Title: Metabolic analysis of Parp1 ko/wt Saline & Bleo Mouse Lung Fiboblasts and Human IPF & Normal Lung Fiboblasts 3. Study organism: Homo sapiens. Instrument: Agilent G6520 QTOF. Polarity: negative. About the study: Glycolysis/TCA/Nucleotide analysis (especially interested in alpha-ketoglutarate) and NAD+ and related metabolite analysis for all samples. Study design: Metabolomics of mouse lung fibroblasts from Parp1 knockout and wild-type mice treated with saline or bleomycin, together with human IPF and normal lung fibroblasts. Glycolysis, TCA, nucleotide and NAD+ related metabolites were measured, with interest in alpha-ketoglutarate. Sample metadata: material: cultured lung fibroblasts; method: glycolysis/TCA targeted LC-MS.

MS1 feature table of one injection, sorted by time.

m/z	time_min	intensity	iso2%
171.137	23.02	4.7e2	-
116.968	23.04	7.9e2	-
581.957	23.04	5.9e2	-
728.988	23.04	5.0e2	-
474.840	23.05	8.3e2	-
235.178	23.05	5.2e2	-
366.885	23.05	4.5e2	-
176.046	23.07	8.3e2	-
191.020	23.10	6.9e2	-
379.909	23.10	6.5e2	-
260.921	23.12	1.0e3	-
255.823	23.12	4.5e2	-
212.928	23.14	6.2e2	-
209.063	23.14	5.6e2	-
1177.236	23.14	4.4e2	-
338.894	23.17	8.6e2	-
306.075	23.17	4.5e2	-
380.903	23.22	8.2e2	-
364.887	23.22	7.6e2	-
193.051	23.22	7.4e2	-
253.015	23.22	4.5e2	-
256.235	23.25	1.0e3	-
197.042	23.25	6.3e2	-
882.022	23.27	5.7e2	-
248.042	23.27	5.6e2	-
214.914	23.28	6.0e2	-
255.819	23.28	4.4e2	-
487.279	23.30	6.6e2	-
116.999	23.30	5.5e2	-
318.883	23.30	5.3e2	-
143.107	23.32	7.0e2	-
115.076	23.32	6.3e2	-
263.052	23.32	6.2e2	-
331.918	23.33	9.9e2	-
489.279	23.33	5.1e2	-
196.902	23.33	5.0e2	-
274.881	23.35	5.4e2	-
197.045	23.37	6.0e2	-
235.179	23.37	5.4e2	-
315.899	23.37	4.6e2	-
395.864	23.38	5.3e2	-
281.248	23.38	4.8e2	-
372.970	23.38	4.6e2	-
256.237	23.40	9.5e2	-
241.216	23.40	6.8e2	-
223.020	23.40	4.9e2	-
693.973	23.40	4.7e2	-
337.899	23.42	1.0e3	-
299.002	23.42	6.5e2	-
299.007	23.45	6.8e2	-
958.238	23.45	6.7e2	-
248.972	23.45	6.2e2	-
306.076	23.47	5.7e2	-
208.072	23.48	5.6e2	-
171.134	23.50	5.9e2	-
257.818	23.53	5.8e2	-
248.969	23.55	7.1e2	-
186.972	23.57	7.8e2	-
255.824	23.58	6.5e2	-
197.038	23.60	6.0e2	-
256.236	23.62	9.7e2	-
1034.989	23.62	6.9e2	-
208.068	23.62	6.8e2	-
728.996	23.62	6.2e2	-
318.886	23.62	4.8e2	-
134.894	23.63	6.6e2	-
1177.239	23.63	5.2e2	-
856.988	23.63	5.0e2	-
380.905	23.65	8.8e2	-
176.981	23.65	6.7e2	-
372.970	23.65	5.1e2	-
274.877	23.65	5.1e2	-
366.887	23.67	5.2e2	-
379.907	23.67	5.1e2	-
248.972	23.68	7.5e2	-
211.930	23.68	6.4e2	-
272.882	23.70	9.8e2	-
305.021	23.72	6.0e2	-
337.900	23.73	7.4e2	-
214.914	23.73	6.2e2	-
299.009	23.73	5.7e2	-
1005.971	23.75	8.3e2	-
534.804	23.75	5.3e2	-
171.101	23.75	4.6e2	-
142.021	23.75	4.4e2	-
487.286	23.77	7.2e2	-
255.821	23.78	6.1e2	-
176.044	23.80	9.1e2	-
287.911	23.80	7.9e2	-
1063.027	23.80	5.9e2	-
518.848	23.82	5.2e2	-
395.865	23.83	5.9e2	-
709.938	23.85	5.8e2	-
331.919	23.86	9.0e2	-
186.975	23.86	5.5e2	-
192.957	23.86	5.2e2	-
198.956	23.86	4.6e2	-
194.905	23.88	7.6e2	-
253.019	23.88	5.4e2	-
989.010	23.88	5.2e2	-
241.214	23.88	4.5e2	-
157.123	23.90	9.3e2	-
116.968	23.90	8.3e2	-
115.077	23.90	6.7e2	-
257.817	23.90	5.2e2	-
474.841	23.91	8.0e2	-
299.005	23.91	7.0e2	-
310.904	23.91	5.5e2	-
115.074	23.93	5.6e2	-
379.912	23.95	4.4e2	-
121.031	24.00	6.3e2	-
219.844	24.00	5.9e2	-
331.916	24.03	7.9e2	-
173.077	24.03	6.2e2	-
274.881	24.05	5.6e2	-
248.969	24.08	6.4e2	-
227.199	24.08	5.9e2	-
994.030	24.08	4.6e2	-
281.247	24.10	5.9e2	-
380.904	24.11	9.8e2	-
152.937	24.11	6.0e2	-
248.973	24.11	5.4e2	-
728.992	24.11	5.1e2	-
978.978	24.13	7.5e2	-
272.883	24.15	1.0e3	-
208.071	24.16	7.4e2	-
143.107	24.16	5.2e2	-
116.965	24.18	8.0e2	-
1010.022	24.20	6.2e2	-
865.995	24.20	5.1e2	-
230.913	24.21	4.8e2	-
287.912	24.23	5.3e2	-
255.823	24.23	5.1e2	-
176.984	24.25	5.4e2	-
241.217	24.25	4.5e2	-
940.006	24.26	4.4e2	-
193.053	24.28	1.0e3	-
186.972	24.28	8.1e2	-
1007.988	24.28	5.9e2	-
827.990	24.30	6.8e2	-
755.983	24.31	1.0e3	-
978.974	24.31	6.6e2	-
693.970	24.31	5.1e2	-
1005.966	24.33	7.5e2	-
194.905	24.36	9.2e2	-
134.894	24.36	5.6e2	-
248.973	24.36	5.2e2	-
284.271	24.36	4.8e2	-
397.862	24.36	4.5e2	-
487.280	24.38	6.7e2	-
856.981	24.38	6.7e2	-
1177.232	24.38	5.8e2	-
219.844	24.38	4.5e2	-
287.909	24.40	7.5e2	-
474.840	24.40	7.2e2	-
214.912	24.40	6.4e2	-
395.861	24.40	6.0e2	-
193.054	24.45	6.4e2	-
263.053	24.45	5.2e2	-
352.855	24.46	5.9e2	-
223.019	24.46	4.7e2	-
191.017	24.46	4.7e2	-
581.955	24.48	6.1e2	-
115.076	24.48	5.5e2	-
439.874	24.49	6.0e2	-
311.910	24.53	8.7e2	-
364.888	24.53	8.3e2	-
518.844	24.53	4.8e2	-
116.967	24.54	9.5e2	-
214.915	24.56	6.2e2	-
248.970	24.58	4.8e2	-
248.043	24.59	5.0e2	-
940.008	24.59	4.6e2	-
256.235	24.61	9.1e2	-
856.981	24.61	8.1e2	-
882.022	24.61	6.8e2	-
285.047	24.61	5.5e2	-
260.920	24.64	8.9e2	-
284.265	24.64	6.2e2	-
257.817	24.64	5.4e2	-
176.042	24.66	9.6e2	-
119.135	24.66	9.3e2	-
487.281	24.66	5.8e2	-
272.882	24.69	9.6e2	-
414.876	24.69	5.5e2	-
194.905	24.71	9.9e2	-
263.055	24.71	4.5e2	-
284.269	24.73	6.7e2	-
287.911	24.73	6.6e2	-
984.007	24.74	1.0e3	-
171.101	24.74	5.5e2	-
1010.027	24.74	4.7e2	-
1177.238	24.74	4.7e2	-
174.058	24.76	6.3e2	-
121.032	24.76	6.0e2	-
143.107	24.78	6.6e2	-
212.930	24.78	5.4e2	-
198.956	24.78	4.8e2	-
192.956	24.78	4.7e2	-
398.863	24.78	4.6e2	-
256.236	24.79	8.0e2	-
299.006	24.81	6.0e2	-
137.933	24.81	4.4e2	-
983.998	24.83	9.6e2	-
305.021	24.83	5.7e2	-
134.893	24.84	7.7e2	-
223.020	24.84	5.5e2	-
989.005	24.84	5.0e2	-
138.935	24.84	4.5e2	-
487.289	24.86	6.5e2	-
284.264	24.86	5.8e2	-
171.136	24.89	5.8e2	-
693.972	24.89	5.3e2	-
255.824	24.89	4.8e2	-
728.993	24.89	4.7e2	-
709.940	24.89	4.6e2	-
1010.015	24.89	4.5e2	-
186.971	24.91	8.3e2	-
395.867	24.91	4.7e2	-
325.016	24.93	4.8e2	-
194.909	24.96	6.5e2	-
191.021	24.96	4.6e2	-
311.909	24.98	1.0e3	-
335.903	24.99	9.8e2	-
534.807	24.99	4.8e2	-
299.007	25.01	4.8e2	-
121.030	25.03	4.7e2	-
310.900	25.06	8.1e2	-
227.200	25.07	4.8e2	-
364.892	25.07	4.5e2	-
285.046	25.11	4.7e2	-
263.055	25.11	4.5e2	-
299.002	25.12	7.7e2	-
1177.234	25.12	4.7e2	-
581.952	25.14	6.4e2	-
157.121	25.16	9.0e2	-
248.975	25.16	6.6e2	-
380.904	25.16	5.2e2	-
940.002	25.16	4.4e2	-
194.906	25.19	7.9e2	-
281.247	25.19	4.8e2	-
208.070	25.24	7.9e2	-
331.919	25.24	7.7e2	-
305.025	25.24	5.9e2	-
364.887	25.27	6.5e2	-
989.007	25.27	4.8e2	-
171.136	25.32	5.3e2	-
196.902	25.36	4.6e2	-
331.916	25.37	9.2e2	-
212.934	25.39	5.0e2	-
909.053	25.41	7.4e2	-
856.973	25.41	7.4e2	-
209.068	25.41	4.5e2	-
313.910	25.42	9.1e2	-
1080.008	25.42	8.0e2	-
173.076	25.42	6.6e2	-
281.244	25.42	4.7e2	-
121.033	25.44	4.8e2	-
287.910	25.46	7.4e2	-
255.824	25.46	4.6e2	-
581.959	25.47	6.5e2	-
305.021	25.47	5.9e2	-
887.988	25.47	5.1e2	-
338.896	25.49	8.9e2	-
192.956	25.49	5.7e2	-
960.994	25.49	5.3e2	-
248.972	25.51	4.5e2	-
194.941	25.54	5.4e2	-
299.004	25.56	6.9e2	-
241.215	25.56	6.2e2	-
260.914	25.57	8.5e2	-
439.875	25.57	5.7e2	-
143.107	25.61	6.9e2	-
281.247	25.61	6.9e2	-
157.121	25.62	9.5e2	-
152.935	25.62	5.8e2	-
285.046	25.64	6.0e2	-
223.018	25.64	5.2e2	-
306.076	25.65	4.7e2	-
827.990	25.67	9.6e2	-
487.284	25.67	6.4e2	-
255.818	25.67	4.8e2	-
193.053	25.69	7.9e2	-
230.918	25.70	4.5e2	-
857.973	25.72	1.0e3	-
115.075	25.72	7.1e2	-
191.020	25.72	5.0e2	-
284.266	25.74	8.9e2	-
380.908	25.74	6.2e2	-
257.817	25.74	4.9e2	-
1005.968	25.75	8.6e2	-
1010.021	25.75	5.6e2	-
1177.229	25.75	4.9e2	-
194.905	25.77	8.6e2	-
241.212	25.77	6.2e2	-
940.003	25.77	4.6e2	-
693.968	25.79	4.5e2	-
329.922	25.80	9.5e2	-
116.968	25.80	8.7e2	-
518.844	25.80	4.4e2	-
581.953	25.82	5.4e2	-
271.083	25.82	4.5e2	-
310.901	25.85	8.5e2	-
272.884	25.87	6.8e2	-
270.933	25.87	4.6e2	-
211.931	25.89	5.3e2	-
313.907	25.90	1.0e3	-
439.869	25.90	5.1e2	-
241.217	25.90	4.6e2	-
257.815	25.90	4.4e2	-
192.957	25.92	5.9e2	-
284.270	25.92	5.5e2	-
191.019	25.92	5.2e2	-
171.138	25.94	5.6e2	-
274.880	25.94	4.5e2	-
162.837	25.94	4.4e2	-
285.043	25.99	5.8e2	-
338.897	26.00	9.1e2	-
211.932	26.00	8.5e2	-
176.043	26.09	9.5e2	-
1005.970	26.09	6.8e2	-
274.881	26.09	5.7e2	-
440.873	26.10	7.9e2	-
299.006	26.10	6.4e2	-
281.249	26.10	5.8e2	-
209.067	26.10	4.9e2	-
219.844	26.10	4.5e2	-
882.029	26.12	5.4e2	-
284.266	26.12	5.3e2	-
474.841	26.14	9.3e2	-
197.042	26.14	5.1e2	-
306.075	26.14	4.7e2	-
364.887	26.15	6.7e2	-
198.957	26.15	5.6e2	-
211.929	26.19	6.4e2	-
310.902	26.20	8.3e2	-
116.967	26.20	7.6e2	-
134.892	26.22	6.5e2	-
241.217	26.22	5.7e2	-
988.999	26.22	4.7e2	-
191.020	26.22	4.4e2	-
186.973	26.25	7.2e2	-
219.844	26.25	5.6e2	-
230.915	26.25	4.8e2	-
208.070	26.27	9.9e2	-
1177.237	26.30	5.3e2	-
227.202	26.30	4.5e2	-
785.978	26.33	5.9e2	-
272.882	26.37	9.2e2	-
380.903	26.37	5.6e2	-
211.932	26.37	5.2e2	-
338.898	26.37	5.1e2	-
209.064	26.38	5.3e2	-
338.894	26.40	7.4e2	-
248.043	26.40	4.8e2	-
186.976	26.42	7.2e2	-
214.913	26.42	6.9e2	-
487.292	26.42	6.4e2	-
285.046	26.43	4.8e2	-
329.919	26.52	8.5e2	-
331.919	26.52	8.4e2	-
299.004	26.52	4.6e2	-
241.217	26.53	5.7e2	-
195.808	26.53	5.0e2	-
337.894	26.55	9.9e2	-
994.030	26.55	4.7e2	-
171.138	26.55	4.5e2	-
961.006	26.57	8.9e2	-
728.994	26.57	7.1e2	-
940.000	26.57	6.6e2	-
709.938	26.57	5.9e2	-
256.235	26.58	9.8e2	-
194.904	26.58	7.4e2	-
176.982	26.58	5.4e2	-
285.051	26.58	4.7e2	-
211.928	26.58	4.5e2	-
287.909	26.60	7.2e2	-
233.927	26.62	1.0e3	-
214.916	26.62	5.0e2	-
337.897	26.63	1.0e3	-
223.020	26.63	5.6e2	-
299.007	26.68	4.7e2	-
433.299	26.68	4.6e2	-
691.979	26.70	8.7e2	-
160.841	26.73	5.8e2	-
1034.987	26.75	9.7e2	-
116.968	26.75	9.2e2	-
173.076	26.75	6.5e2	-
192.066	26.82	5.4e2	-
152.935	26.83	6.7e2	-
177.040	26.83	6.6e2	-
581.958	26.85	5.2e2	-
137.936	26.85	5.1e2	-
940.002	26.85	5.1e2	-
513.296	26.85	5.0e2	-
364.883	26.85	4.5e2	-
1177.234	26.86	4.7e2	-
212.932	26.86	4.5e2	-
214.913	26.88	4.6e2	-
134.892	26.90	8.5e2	-
